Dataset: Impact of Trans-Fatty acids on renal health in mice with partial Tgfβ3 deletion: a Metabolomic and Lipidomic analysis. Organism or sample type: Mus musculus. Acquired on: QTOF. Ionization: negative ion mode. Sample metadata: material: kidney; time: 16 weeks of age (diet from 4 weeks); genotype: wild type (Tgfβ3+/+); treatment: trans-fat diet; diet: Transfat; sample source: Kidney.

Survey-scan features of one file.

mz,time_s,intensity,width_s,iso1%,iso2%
275.902,1962,1.2e3,23,-,-
812.952,1962,1.1e3,81,-,-
524.976,1962,1.1e3,36,-,-
892.943,1962,1.0e3,52,-,-
536.808,1962,1.0e3,24,-,-
324.990,1962,1.0e3,32,-,-
756.955,1962,9.8e2,75,-,-
163.924,1963,3.4e3,8,-,-
165.938,1963,2.8e3,9,-,-
388.873,1963,2.7e3,17,-,-
209.926,1963,2.5e3,18,-,-
319.890,1963,2.4e3,13,-,-
178.950,1963,2.4e3,11,-,-
456.861,1963,2.3e3,20,-,-
466.823,1963,2.1e3,14,-,-
267.934,1963,2.1e3,8,-,-
450.844,1963,2.0e3,9,-,-
524.849,1963,1.8e3,37,-,-
290.933,1963,1.8e3,9,-,-
602.791,1963,1.8e3,13,-,-
403.984,1963,1.7e3,5,-,-
440.886,1963,1.7e3,20,-,-
318.891,1963,1.6e3,20,-,-
586.817,1963,1.5e3,6,-,-
372.898,1963,1.5e3,14,-,-
390.873,1963,1.4e3,84,-,-
534.806,1963,1.3e3,13,-,-
308.857,1963,1.2e3,8,-,-
384.861,1963,1.2e3,11,-,-
452.849,1963,1.2e3,15,-,-
508.873,1963,1.2e3,48,-,-
554.034,1963,1.1e3,5,-,-
592.833,1963,1.0e3,70,-,-
164.929,1964,3.3e3,13,-,-
310.931,1964,2.6e3,16,-,-
86.977,1964,2.1e3,10,-,-
378.919,1964,2.0e3,229,-,-
199.900,1964,2.0e3,8,-,-
437.814,1964,1.9e3,9,-,-
421.836,1964,1.6e3,8,-,-
379.977,1964,1.5e3,5,-,-
468.828,1964,1.5e3,11,-,-
462.978,1964,1.3e3,47,-,-
480.813,1964,1.3e3,19,-,-
285.939,1964,1.2e3,47,-,-
94.995,1964,1.2e3,47,-,-
223.947,1964,1.1e3,6,-,-
489.823,1964,1.1e3,7,-,-
290.985,1964,1.1e3,111,-,-
505.803,1964,1.1e3,8,-,-
660.816,1964,1.0e3,53,-,-
772.949,1964,1.0e3,15,-,-
194.989,1965,3.3e3,22,-,-
206.973,1965,2.9e3,14,-,-
174.878,1965,2.8e3,14,-,-
162.982,1965,2.4e3,15,-,-
130.889,1965,2.1e3,16,-,-
524.041,1965,2.1e3,7,-,-
126.936,1965,1.9e3,55,-,-
393.114,1965,1.6e3,7,-,-
514.011,1965,1.6e3,6,-,-
213.916,1965,1.3e3,30,-,-
246.935,1965,1.3e3,21,-,-
980.937,1965,1.3e3,361,-,-
293.986,1965,1.2e3,28,-,-
310.859,1965,1.2e3,16,-,-
98.939,1965,1.2e3,22,-,-
974.933,1965,1.0e3,98,-,-
250.940,1965,1.0e3,14,-,-
428.977,1965,1.0e3,25,-,-
605.158,1965,1.0e3,8,-,-
543.146,1965,9.7e2,6,-,-
218.868,1966,3.2e3,16,-,-
485.140,1966,2.9e3,9,40,-
456.006,1966,2.8e3,7,-,-
406.855,1966,2.6e3,35,-,-
144.992,1966,2.4e3,27,-,-
469.987,1966,2.2e3,6,42,-
480.015,1966,1.9e3,7,-,-
220.982,1966,1.9e3,29,-,-
264.965,1966,1.6e3,8,-,-
170.987,1966,1.5e3,36,-,-
248.937,1966,1.4e3,14,-,-
467.039,1966,1.2e3,6,-,-
165.979,1966,1.2e3,27,-,-
831.950,1966,1.2e3,146,-,-
166.922,1966,1.1e3,6,-,-
521.775,1966,9.8e2,18,-,-
262.858,1967,3.4e3,12,-,-
129.880,1967,3.1e3,15,-,-
458.002,1967,2.2e3,7,-,-
172.867,1967,2.1e3,12,-,-
375.844,1967,2.0e3,15,-,-
294.988,1967,1.9e3,8,-,-
170.871,1967,1.8e3,17,-,-
215.866,1967,1.4e3,9,-,-
248.884,1967,1.4e3,14,-,-
123.878,1967,1.3e3,12,-,-
150.961,1967,1.2e3,12,-,-
123.005,1967,1.1e3,15,-,-
